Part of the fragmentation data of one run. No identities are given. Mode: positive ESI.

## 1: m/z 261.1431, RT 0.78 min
130.0463 45
132.1021 46
133.1031 44
146.0581 42
158.9263 53
197.1307 33
215.9101 23
219.0094 36
242.1567 48
243.1294 100
244.1102 45
245.0938 49
245.9077 33
261.1462 68

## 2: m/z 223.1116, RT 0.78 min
103.0511 87
120.0816 98
120.9509 100
141.9644 71
152.9493 38
166.0806 90
176.9775 98
204.0550 79

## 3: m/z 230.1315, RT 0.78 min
116.0633 69
128.9478 36
132.1039 98
164.9002 100
183.1121 82
186.9558 82
187.9913 89
191.0655 58
211.1117 96
213.7689 73
213.9202 67
215.1417 58
228.1059 71

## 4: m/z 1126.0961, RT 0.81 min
118.0659 24
189.0705 27
205.0969 100
747.9840 26
867.4319 25
869.5317 30
922.0029 52
922.0112 29
923.0082 49
987.7394 27
1021.5572 26
1032.1505 24
1068.7560 22
1081.2000 31

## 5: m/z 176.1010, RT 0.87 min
105.0630 33
125.8299 4
146.1185 21
150.0098 23
156.9752 16
157.1024 29
158.0052 30
159.0802 100
159.1245 24
159.9490 27
161.9767 23

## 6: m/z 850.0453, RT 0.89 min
397.0196 35
412.9072 42
471.9383 33
563.9761 43
588.8286 43
594.8179 34
598.3569 39
646.9324 42
675.9792 52
694.9406 39
808.0027 94
808.0515 43
808.9922 38
850.0576 100

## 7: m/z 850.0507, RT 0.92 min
161.0533 47
175.9831 42
205.9983 54
245.9386 45
330.9611 40
370.9708 57
489.5408 42
520.0063 45
637.5406 45
680.5038 44
807.9802 100
808.0191 55
808.9800 42
850.0580 65

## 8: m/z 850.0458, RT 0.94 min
236.9613 35
320.9044 27
358.9302 28
435.0597 36
515.9617 34
543.9490 33
615.8783 53
635.9591 28
655.9760 65
675.9776 66
746.8846 37
808.0045 100
808.9977 37
814.1715 29

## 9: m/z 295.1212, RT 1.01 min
94.9378 72
166.0882 76
186.0940 93
231.1216 100
252.9800 65
253.0433 76
255.2262 74
257.2420 74
257.2473 56
257.2601 96
277.1228 61
286.1341 85
293.2067 74
293.2476 78

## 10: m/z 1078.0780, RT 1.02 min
126.8724 51
157.0847 100
431.7865 45
561.9150 44
620.5499 29
759.7985 41
810.2127 40
817.9697 35
829.8637 40
877.8205 28
919.5286 36
927.5365 51
944.0234 25
1005.9559 31

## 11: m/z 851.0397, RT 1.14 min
236.9612 44
261.1328 57
299.9384 69
328.9841 68
337.9449 49
361.9383 68
431.9440 61
473.9645 47
542.9288 87
600.4870 69
608.9933 48
609.7253 48
675.9693 100
808.0096 56

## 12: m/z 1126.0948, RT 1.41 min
146.0628 34
182.8475 32
188.0694 100
189.0722 32
190.0790 37
205.0957 56
206.1031 45
300.8315 32
921.9731 60
922.0184 73
922.6149 34
923.0266 60
964.0203 32
1001.8568 45

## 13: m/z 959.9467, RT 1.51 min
112.9285 57
243.0477 98
325.0140 100
350.2878 63
492.1206 61
539.9967 92
560.3637 75
581.8516 55
603.8220 71
612.8937 73
740.7618 61
808.5930 63
877.8438 67
958.0515 69

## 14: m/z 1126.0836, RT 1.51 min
93.9494 55
146.0578 38
188.0695 100
205.1005 75
206.0984 32
251.1157 36
654.1153 34
789.9800 32
922.0187 62
923.0050 32
923.9816 34
924.0300 33
943.9821 50
985.8071 33

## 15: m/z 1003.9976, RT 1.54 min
179.2058 42
179.2245 25
345.8841 38
490.0083 26
640.8876 22
746.1672 37
818.8126 34
820.0318 25
822.3816 41
883.3547 57
908.1396 29
943.9955 100
945.0024 24
951.0691 17

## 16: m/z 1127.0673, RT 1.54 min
146.0575 23
157.1324 20
159.0969 18
188.0695 55
197.7838 22
205.0975 100
206.1089 17
206.1414 26
515.1350 18
786.2760 17
870.5886 23
901.0164 19
921.8599 17
922.0119 35

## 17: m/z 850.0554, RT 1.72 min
153.9897 27
164.9538 24
293.1316 27
313.9791 21
319.9280 27
359.0244 22
444.0139 19
563.9783 25
579.3674 25
597.0529 22
684.4661 32
688.9619 28
808.0020 100
808.9917 22

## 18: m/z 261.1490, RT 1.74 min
130.0598 25
132.1003 44
144.0802 30
164.9870 23
192.8577 20
198.1085 20
215.0801 21
217.9883 27
222.9826 29
237.2432 22
244.1286 20
245.1153 16
259.0590 23
261.1485 100

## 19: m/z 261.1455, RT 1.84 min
79.9507 41
123.0811 42
132.1042 51
196.9588 37
197.0482 40
198.1085 46
218.9797 40
229.9883 58
243.1997 20
244.1175 26
245.0935 50
245.1247 27
252.1069 31
261.1452 100

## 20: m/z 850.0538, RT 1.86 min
174.1792 35
225.9196 28
227.9134 38
232.8038 29
276.9937 32
357.9467 27
439.1458 31
545.9234 26
568.9141 35
608.4720 35
675.9533 33
752.9396 28
765.0683 33
807.9980 100

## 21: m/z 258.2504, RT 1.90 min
85.0755 69
109.1223 63
121.0997 61
135.1197 90
144.0802 92
163.9991 49
170.9712 92
198.9104 51
217.0402 96
229.2090 100
234.2150 78
244.1192 96

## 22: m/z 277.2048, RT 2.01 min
127.0092 74
149.0290 54
186.1157 47
219.0269 65
221.1183 75
229.1229 100
230.1272 94

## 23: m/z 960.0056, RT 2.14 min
354.8209 59
411.1219 54
447.9230 56
462.0551 86
704.9349 64
778.7377 58
798.9785 100
801.0050 54
810.1279 64
877.2016 80
885.5861 64
894.3734 64
930.8674 69
943.2104 58

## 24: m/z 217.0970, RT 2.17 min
115.9796 81
143.9489 100
159.0968 81
159.9641 32
160.9751 87
178.9953 77
182.0866 81
187.9939 74
191.0131 83
207.9282 74
215.0305 94
215.1181 34

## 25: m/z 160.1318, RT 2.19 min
97.9693 42
104.0028 45
113.9650 36
131.9688 13
141.0906 39
141.9548 100
158.1168 40

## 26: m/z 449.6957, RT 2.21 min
167.9967 38
183.1275 39
217.0842 37
240.0842 47
261.0553 46
345.1514 38
347.7185 42
351.0853 41
354.2323 36
423.4072 55
431.2654 37
431.7077 40
438.4203 54
440.6861 100

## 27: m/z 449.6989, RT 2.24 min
156.0713 39
217.1400 43
225.1157 38
245.0749 66
286.8347 38
344.6561 100
346.0912 58
397.1744 49
424.8705 39
431.6801 68
432.5270 62
440.6903 51
441.1779 39
446.4497 54

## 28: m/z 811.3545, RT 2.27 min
110.0727 41
162.0272 44
178.0645 37
194.0924 46
205.0967 37
473.3618 41
505.2536 39
508.2375 55
678.0246 37
697.6241 42
714.1536 37
769.5227 37
779.9483 43
811.3561 100

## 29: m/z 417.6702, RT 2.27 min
110.0766 73
143.1167 61
248.1189 80
251.1408 61
261.0617 66
291.1313 58
298.1380 58
307.1433 97
307.9426 64
366.1909 100
392.1923 64
404.3819 64
415.1345 64
415.2845 75

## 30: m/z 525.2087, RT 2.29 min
230.0636 23
383.0974 25
397.1642 24
439.7046 29
449.7018 24
476.7235 31
487.7107 28
505.2088 25
506.2203 25
514.2449 25
514.7617 29
517.2325 25
522.9970 24
525.2096 100

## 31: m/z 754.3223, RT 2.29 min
255.0626 92
347.0878 67
384.0134 60
446.9416 89
591.1682 92
649.9629 60
674.4636 58
678.2939 60
740.5881 74
750.9419 100
751.2583 81
751.3183 82
752.0713 73
752.7264 58

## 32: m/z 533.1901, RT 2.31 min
78.0350 89
186.9338 60
223.1104 57
304.1579 71
398.8538 62
487.7416 57
498.5476 85
511.5181 88
524.1903 74
525.2982 100
529.7322 75
531.2298 69
531.2725 65
531.5753 78

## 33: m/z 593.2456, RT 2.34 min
253.0845 39
305.1273 40
325.0465 40
333.1629 46
338.0157 45
385.6732 47
538.2040 44
575.6897 40
589.7519 100
589.9501 48
590.4916 48
590.6222 54
591.2996 59
591.7110 52

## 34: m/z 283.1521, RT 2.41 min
112.1177 27
125.0963 98
135.0896 67
177.1096 25
197.1236 82
200.0151 36
206.0783 56
210.9986 42
221.2148 69
229.1559 62
238.1729 100
265.2199 80
281.1436 71

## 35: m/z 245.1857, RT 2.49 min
127.0807 30
130.0809 30
132.1015 100
160.1278 34
161.0686 41
197.1305 70
199.1942 45
210.0372 28
224.0331 39
225.0859 45
227.1719 31
228.1569 33
243.1718 30
245.1836 50

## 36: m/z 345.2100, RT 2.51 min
127.8540 44
132.1053 50
154.0512 36
163.1617 34
185.0850 100
213.1552 39
214.1226 38
215.1046 36
229.1440 44
243.1238 37
246.1469 60
276.2556 34
281.9446 45
315.0522 41

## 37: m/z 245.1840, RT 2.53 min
78.9219 15
114.8378 19
132.1087 21
133.1030 17
142.0523 16
144.1065 17
173.1275 16
197.1332 16
226.9769 23
227.1958 15
229.2132 16
243.1199 18
243.1415 15
245.1842 100

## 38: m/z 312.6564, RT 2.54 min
120.0808 100
130.0893 57
189.0924 39
203.1347 39
211.1202 61
211.9480 45
225.1067 53
233.0590 57
265.2492 43
272.1557 54
285.1651 50
298.1174 45
310.1609 51
311.1466 63

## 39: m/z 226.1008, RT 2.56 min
135.9469 38
136.0769 33
143.9704 50
154.9866 31
159.9666 35
181.0863 35
181.1211 38
184.9933 46
191.1396 42
207.1483 41
209.0461 37
210.1122 38
224.0979 37
226.1026 100

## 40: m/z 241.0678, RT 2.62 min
130.0870 31
132.1001 61
143.1168 34
144.1044 76
155.1105 30
175.1130 31
181.0477 54
181.0729 39
197.1294 100
198.1277 35
201.1907 31
221.0018 36
221.0610 34
241.0654 82

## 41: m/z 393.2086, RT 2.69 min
138.0925 10
149.0239 12
183.1140 10
192.0735 9
222.8846 9
223.0926 12
230.9249 11
312.0741 9
323.1044 10
331.1532 10
370.8790 11
375.1611 11
385.1610 9
393.2069 100

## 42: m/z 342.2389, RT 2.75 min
94.9203 41
97.0300 30
98.0580 41
143.0787 39
199.1689 30
213.1639 38
228.1779 36
245.1871 100
271.1488 43
281.2499 29
289.1720 33
313.2055 29
326.2388 34
332.1718 40

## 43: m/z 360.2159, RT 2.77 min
118.0854 65
130.9808 71
154.9520 62
197.1322 74
203.1150 78
215.1504 72
217.1489 67
228.8791 75
231.1217 100
235.0902 68
296.0628 78
313.1371 78
342.2059 77
343.1800 71

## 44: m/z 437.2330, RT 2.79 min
234.1634 10
260.1013 12
271.1849 8
273.1385 9
288.0901 9
324.0963 8
403.6982 13
408.4467 9
410.4926 9
411.8930 11
424.2372 10
428.2826 9
433.4507 10
437.2348 100

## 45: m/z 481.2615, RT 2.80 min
117.0711 38
197.9994 40
231.0945 34
235.7895 40
257.1312 39
293.2477 34
296.0867 34
315.1301 72
316.1095 45
347.1437 54
436.4684 37
478.2940 32
478.7547 38
481.2654 100

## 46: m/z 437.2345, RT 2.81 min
189.1116 25
219.1329 24
239.1261 27
332.2079 24
348.1752 21
366.0882 24
369.1830 22
379.0570 22
392.1884 23
407.1924 22
417.4247 26
418.2832 22
432.2083 24
437.2349 100

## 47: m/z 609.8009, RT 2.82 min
174.8918 84
183.1544 71
251.1125 74
304.9950 68
306.1466 75
326.1560 71
406.0526 71
484.2755 97
496.7806 100
521.2145 84
563.7703 72
580.9685 85
606.2942 82
607.8094 68

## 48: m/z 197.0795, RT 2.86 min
106.9606 30
109.0622 45
121.1042 33
122.0589 51
136.0561 39
139.9042 55
152.0057 46
170.1215 56
173.9773 45
195.0977 54
197.0817 100

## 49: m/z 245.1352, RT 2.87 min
143.0074 41
170.0125 26
181.1615 50
186.9177 38
187.9695 43
207.1371 40
213.8854 49
225.1966 30
227.8115 14
243.0821 37
245.1383 100

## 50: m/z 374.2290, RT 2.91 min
132.1016 33
143.1073 47
199.1831 36
205.0941 36
243.1332 75
244.1385 30
245.1311 27
255.1691 31
263.1468 38
280.1130 32
331.0412 27
337.1418 31
370.7031 53
374.2289 100

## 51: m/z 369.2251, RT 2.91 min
108.0543 62
132.0833 61
200.1026 33
210.8458 29
262.0631 37
278.0915 34
282.1353 28
315.2008 34
354.9410 89
358.6854 32
367.1153 36
367.1790 57
367.2052 100
369.2293 54

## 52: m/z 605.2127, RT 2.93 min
110.0746 30
195.0781 29
262.1468 27
344.1836 29
392.1966 28
591.5078 32
599.5020 29
600.7648 37
602.1510 29
602.2900 33
603.1840 28
603.2990 48
603.3579 34
605.2180 100

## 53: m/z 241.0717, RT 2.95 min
120.0791 55
129.1015 54
143.0478 58
167.1106 62
174.0244 87
177.0859 56
179.0832 74
181.0441 100
183.0979 91
199.9590 55
207.1284 64
221.1262 55
230.0970 69
239.0918 62

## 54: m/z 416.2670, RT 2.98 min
178.0991 34
186.1700 30
207.0739 33
213.1575 47
219.0799 28
259.0911 29
310.1925 32
327.6855 28
343.1577 32
360.6895 28
379.9217 28
389.7133 30
393.2653 33
416.2682 100

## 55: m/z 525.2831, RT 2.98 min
181.0579 16
209.0605 17
221.0818 17
265.1100 16
307.1225 16
327.1518 14
381.0669 14
417.2501 15
514.4665 17
517.1650 16
518.6960 16
522.0934 17
523.0839 16
525.2873 100

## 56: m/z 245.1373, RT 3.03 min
125.0964 72
155.1080 52
163.8742 42
171.1029 38
185.1150 87
189.1088 33
193.0014 11
202.0638 21
226.1859 53
227.1298 100
241.8823 42
243.0879 43
245.1337 39

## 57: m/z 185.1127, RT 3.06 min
97.9684 26
98.9568 21
114.9573 46
121.0954 37
138.9710 35
141.9548 14
159.9742 46
162.0096 29
165.8343 40
170.0512 42
181.1238 29
183.0952 24
185.1109 100

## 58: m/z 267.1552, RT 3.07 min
76.0003 9
99.0459 10
129.0699 9
141.0789 11
189.0539 8
191.1040 8
197.0511 9
225.0203 9
229.2134 10
247.0763 9
249.1147 21
265.1003 14
265.1436 17
267.1562 100

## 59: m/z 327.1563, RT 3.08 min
171.0650 39
185.0448 35
199.1802 38
210.0892 43
211.0756 30
224.2536 45
237.0932 43
257.1088 39
267.2759 45
283.2562 30
284.1546 35
285.2762 100
293.1079 37
325.2115 30

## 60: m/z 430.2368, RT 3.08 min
99.0410 17
120.0900 17
130.0667 19
216.1241 18
225.0919 17
282.1452 23
298.2251 24
306.1468 19
341.6736 24
342.2109 24
351.0897 21
427.4551 22
428.7028 27
430.2370 100

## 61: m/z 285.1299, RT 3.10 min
92.9643 16
95.0852 16
127.9800 15
135.0735 14
157.0849 16
219.0711 19
243.2277 14
265.1618 15
267.1718 19
269.0815 16
275.1354 18
283.1490 18
283.2729 18
285.1307 100

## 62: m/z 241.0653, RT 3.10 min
96.0561 11
135.1174 16
142.0521 14
148.0951 14
159.0642 10
181.0493 12
181.0810 10
183.0037 17
185.1152 13
206.0556 13
217.0286 15
223.2117 11
226.1113 11
241.0680 100

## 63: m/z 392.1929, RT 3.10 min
94.0401 55
124.0524 69
159.0903 74
167.0256 52
207.0997 62
207.9972 61
219.1035 64
260.1514 84
261.1841 70
270.7687 52
322.9972 75
372.1968 59
376.4229 65
392.1898 100

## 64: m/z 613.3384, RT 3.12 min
249.1108 33
264.0806 31
351.1825 34
376.2184 30
411.2268 33
540.0756 30
566.3160 46
575.5894 40
601.0964 31
604.3115 35
607.9767 46
611.0624 38
611.6507 31
613.3364 100

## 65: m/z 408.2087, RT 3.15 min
120.0803 100
132.0146 64
136.0772 52
217.1401 56
236.0524 62
249.1610 35
250.1359 43
277.1529 46
279.1677 43
295.1799 53
335.1384 36
352.1865 46
404.8587 54
406.2093 60

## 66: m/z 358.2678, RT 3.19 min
115.0448 19
183.1329 19
199.1786 24
203.1263 21
225.7373 19
227.1741 100
228.1759 17
245.1892 23
287.1617 16
310.0909 18
319.0709 17
328.1071 18
356.1516 20
358.2713 22

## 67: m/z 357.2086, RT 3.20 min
126.0577 31
132.0969 54
138.1721 36
141.1474 34
199.1792 100
200.1757 30
221.0403 32
227.1781 79
227.2799 28
245.1871 40
250.1517 42
263.1562 28
318.1011 36
340.2659 30

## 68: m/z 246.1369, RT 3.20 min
125.0942 58
135.0526 29
153.0945 57
161.9690 41
171.1052 100
172.1078 28
186.1646 54
189.1059 41
190.1202 42
206.0470 43
217.0901 46
227.1226 48
229.9913 57
244.1535 32

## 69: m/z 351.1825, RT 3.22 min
129.1014 32
141.0693 25
159.0843 39
210.1093 35
211.1289 27
236.0400 32
241.0690 25
276.1232 36
310.0898 34
319.0887 40
334.1042 27
349.1749 38
349.2011 27
351.1795 100

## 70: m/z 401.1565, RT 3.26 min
145.0494 100
156.0588 94
192.0928 91
217.0778 83
218.0911 81
249.0885 83
261.0714 85
272.1469 79
310.9886 77
326.2170 89
347.3655 81
358.1763 94
358.9828 81
386.1380 81

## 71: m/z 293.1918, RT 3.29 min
106.0362 25
149.0970 26
186.0831 34
230.0879 30
235.1388 42
245.0562 29
251.0778 30
257.1150 26
257.1725 31
259.1359 34
259.1776 30
265.1423 29
291.1187 100
291.1664 32

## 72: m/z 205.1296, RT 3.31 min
125.9907 13
144.9919 11
161.9361 5
171.0936 12
178.1203 46
188.0649 14
189.0706 9
193.0789 13
205.1321 100

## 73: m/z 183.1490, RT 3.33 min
98.9861 67
107.0223 67
110.0057 47
122.1006 55
127.0115 40
141.9558 79
142.9621 43
143.9586 59
155.9993 48
156.1386 100
157.1366 82
163.1109 53
167.1106 71
181.0784 46

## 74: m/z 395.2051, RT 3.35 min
111.9851 43
120.0857 39
138.0926 39
183.1384 33
211.1001 100
227.1840 33
233.0865 42
233.1564 34
234.1619 39
261.1649 34
262.1532 65
320.7050 42
333.1157 51
341.1294 45

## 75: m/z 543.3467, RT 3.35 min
246.1391 27
298.2126 30
350.1352 27
359.2280 26
361.2492 25
412.2672 23
413.2549 48
447.9103 25
480.4728 24
498.4956 26
505.8895 26
541.2510 26
541.6492 26
543.3510 100

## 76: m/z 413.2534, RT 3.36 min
119.8916 55
124.0746 48
233.0906 54
247.1455 100
273.0760 51
283.1243 94
284.2053 48
294.2130 46
341.2286 47
350.0645 53
358.7305 48
373.7979 55
375.3112 46
395.1859 51

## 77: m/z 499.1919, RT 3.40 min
136.0745 18
224.1223 18
323.2187 17
342.0891 21
381.2492 17
418.7512 19
469.4725 19
475.7332 21
479.0555 23
492.9993 19
495.2068 19
497.2355 22
497.5525 20
499.1903 100

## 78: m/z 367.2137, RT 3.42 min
111.1189 71
125.0963 65
175.1366 62
185.1150 80
195.1029 54
198.1644 59
202.1062 48
309.1725 57
338.0665 91
341.9639 57
352.1973 55
364.1484 62
365.1428 100
365.2070 51

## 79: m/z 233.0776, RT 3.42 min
119.0822 11
128.9838 16
131.0444 13
132.9882 16
139.1423 13
141.0882 15
143.9928 16
157.0973 13
168.0560 16
169.1233 13
201.1059 18
217.1399 12
231.1265 17
233.0788 100

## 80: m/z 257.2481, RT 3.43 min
103.0732 50
127.9664 22
182.9066 42
205.0112 24
211.1519 13
211.8727 37
239.1322 33
242.1734 26
255.1196 44
257.2501 100

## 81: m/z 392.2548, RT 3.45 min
80.0165 29
120.0807 27
218.9206 28
227.1746 26
233.1669 37
234.1716 49
246.1039 31
261.1646 100
267.1259 28
279.1695 31
329.1747 34
349.1002 28
349.2043 41
354.1871 28

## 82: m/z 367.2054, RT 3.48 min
116.0009 18
215.0946 16
251.1218 17
284.1912 15
300.6897 14
301.0868 15
307.1571 14
326.0300 12
327.2062 22
328.1862 15
333.6640 21
359.8921 14
365.1405 25
367.2072 100

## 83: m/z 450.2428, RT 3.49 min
84.0068 18
141.1000 20
166.0931 24
176.9084 21
223.0776 22
233.0801 21
269.1432 20
286.1641 19
287.0536 19
350.2317 17
392.2591 21
428.7311 23
440.2514 19
450.2387 100

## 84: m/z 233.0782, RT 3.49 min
97.9712 8
113.1146 13
127.9687 8
133.9677 11
157.0524 10
162.9989 10
186.9773 9
190.0021 9
194.2421 12
196.1273 23
197.1152 13
208.0717 10
220.1062 13
233.0784 100

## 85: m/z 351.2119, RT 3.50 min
194.1201 34
217.9295 31
219.0179 34
233.1623 38
235.0960 20
265.8427 27
291.1687 12
296.1002 39
335.2219 37
341.1070 24
349.1822 34
349.2083 16
351.2164 100

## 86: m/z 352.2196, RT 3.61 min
136.0723 60
170.1370 72
191.9689 62
194.1452 100
210.1495 78
235.0872 83
251.1568 83
257.0355 88
294.1243 62
298.2208 98
313.0878 90
329.1356 69
346.0656 66
350.2153 71

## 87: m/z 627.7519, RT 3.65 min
141.1025 79
243.1284 67
267.1328 75
278.0946 67
302.1482 92
323.1940 66
361.2000 66
407.1886 70
416.1816 89
535.2576 100
572.7279 93
591.7980 72
610.9935 84
625.1992 90

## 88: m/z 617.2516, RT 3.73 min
147.0722 17
196.1552 14
203.1006 14
214.1354 15
249.1702 13
346.2169 16
461.1524 15
482.2321 14
560.2739 18
582.0817 14
589.0506 16
614.0518 18
615.4108 14
617.2502 100

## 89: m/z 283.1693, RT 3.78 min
79.0971 42
104.1083 36
107.0493 90
133.0616 40
182.1027 42
190.1311 41
209.0144 38
223.1313 42
247.2576 37
250.2900 46
253.0938 54
253.9177 48
281.1723 100
283.1660 41

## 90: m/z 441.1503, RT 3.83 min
129.1082 23
130.0689 30
192.0377 36
220.0266 26
279.1244 34
285.1182 27
312.9221 26
335.0545 30
341.0741 27
356.9045 23
401.1468 22
438.2079 26
438.8790 32
441.1516 100

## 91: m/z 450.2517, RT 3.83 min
122.0287 41
155.1155 41
210.1208 43
251.0022 34
257.1853 32
275.1881 38
293.2119 100
294.2119 31
350.2170 35
382.0972 45
399.2237 33
408.8328 35
432.2373 31
434.2631 31

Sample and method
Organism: Homo sapiens
Mass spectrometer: maXis
Preparation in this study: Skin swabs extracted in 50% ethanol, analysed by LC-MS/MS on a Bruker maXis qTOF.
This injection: material: facial skin swab; time: day 1
Study: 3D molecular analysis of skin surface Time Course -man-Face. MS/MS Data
